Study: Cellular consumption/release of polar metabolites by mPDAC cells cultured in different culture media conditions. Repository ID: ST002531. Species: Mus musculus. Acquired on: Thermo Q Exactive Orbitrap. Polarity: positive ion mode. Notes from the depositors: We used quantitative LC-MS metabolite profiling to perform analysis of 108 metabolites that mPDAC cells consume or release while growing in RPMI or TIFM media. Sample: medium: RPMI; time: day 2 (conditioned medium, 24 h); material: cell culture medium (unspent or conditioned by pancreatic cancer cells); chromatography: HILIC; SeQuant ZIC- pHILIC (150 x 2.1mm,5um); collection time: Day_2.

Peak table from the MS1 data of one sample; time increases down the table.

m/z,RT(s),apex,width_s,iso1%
202.108,311,2.4e5,20,-
336.196,311,1.7e5,11,-
184.097,311,1.4e5,25,-
117.099,311,1.2e5,12,-
292.119,311,1.1e5,11,-
84.064,311,1.1e5,30,-
117.119,311,1.0e5,6,-
345.227,311,9.2e4,14,-
444.218,311,8.5e4,11,-
246.115,311,8.3e4,14,-
360.181,311,7.0e4,23,-
496.422,311,6.9e4,29,-
237.088,311,6.0e4,17,-
234.160,311,5.8e4,12,-
120.056,311,5.3e4,10,-
291.134,311,4.7e4,19,-
117.082,312,6.4e5,10,-
177.069,312,1.7e5,23,-
350.122,312,1.1e5,22,-
147.081,312,5.7e4,11,-
159.596,312,5.4e4,23,-
227.170,312,5.3e4,12,-
133.064,312,5.3e4,18,-
138.055,312,5.2e4,14,-
117.072,313,2.2e5,12,-
242.114,313,1.1e5,14,-
117.104,313,1.0e5,6,-
159.113,313,6.0e4,5,-
163.108,313,5.0e4,16,-
174.186,313,4.7e4,7,-
117.097,315,1.8e5,6,-
117.075,315,9.6e4,11,-
531.291,315,5.7e4,14,-
424.006,315,5.5e4,16,-
193.128,315,5.3e4,16,-
228.233,315,5.1e4,8,-
361.174,316,3.2e5,12,26
255.145,316,7.2e4,14,-
424.000,316,5.3e4,18,-
311.133,317,2.6e5,19,-
228.089,317,1.1e5,14,-
82.048,317,9.0e4,60,-
165.105,317,5.6e4,20,-
330.145,318,1.8e5,23,-
316.119,318,1.0e5,25,-
218.139,318,9.0e4,30,-
234.918,318,5.8e4,46,-
211.170,318,5.8e4,59,-
332.150,318,5.1e4,10,-
153.142,319,3.2e5,17,-
267.078,319,3.0e5,17,-
137.046,319,9.8e4,19,-
129.103,319,9.6e4,23,-
253.196,319,8.5e4,17,-
215.140,319,6.7e4,32,-
444.896,319,6.1e4,46,-
204.124,321,2.0e5,19,-
158.118,321,1.8e5,18,-
212.104,321,1.4e5,7,-
424.041,321,9.0e4,8,-
135.123,321,8.6e4,14,-
222.113,321,7.9e4,26,-
197.154,321,5.1e4,18,-
234.186,321,4.8e4,17,-
141.103,321,4.6e4,16,-
127.123,322,1.2e5,17,-
348.159,322,1.1e5,18,-
209.154,322,6.9e4,61,-
419.317,322,6.3e4,38,-
166.066,323,2.7e5,6,-
166.110,323,1.6e5,5,-
166.104,323,1.1e5,11,-
300.279,323,8.1e4,28,-
173.117,323,6.2e4,61,-
272.151,323,5.7e4,25,-
162.562,323,5.5e4,31,-
388.255,323,5.1e4,7,-
107.608,323,4.8e4,13,-
198.088,324,4.3e5,17,-
298.115,324,1.8e5,14,-
247.092,324,1.6e5,18,-
250.043,324,1.4e5,18,-
168.077,324,9.0e4,22,-
139.018,324,7.5e4,43,-
212.165,324,6.9e4,8,-
227.140,324,6.3e4,42,-
365.207,324,6.2e4,7,-
136.097,324,6.1e4,17,-
237.907,324,5.5e4,22,-
271.363,324,5.1e4,17,-
149.060,325,4.1e5,18,-
131.091,325,2.8e5,17,-
377.175,325,2.2e5,12,-
277.167,325,2.1e5,12,-
503.422,325,2.0e5,18,26
159.539,325,1.6e5,28,-
91.054,325,1.1e5,10,-
638.170,325,1.0e5,24,-
315.159,325,9.9e4,6,-
865.324,325,8.8e4,18,-
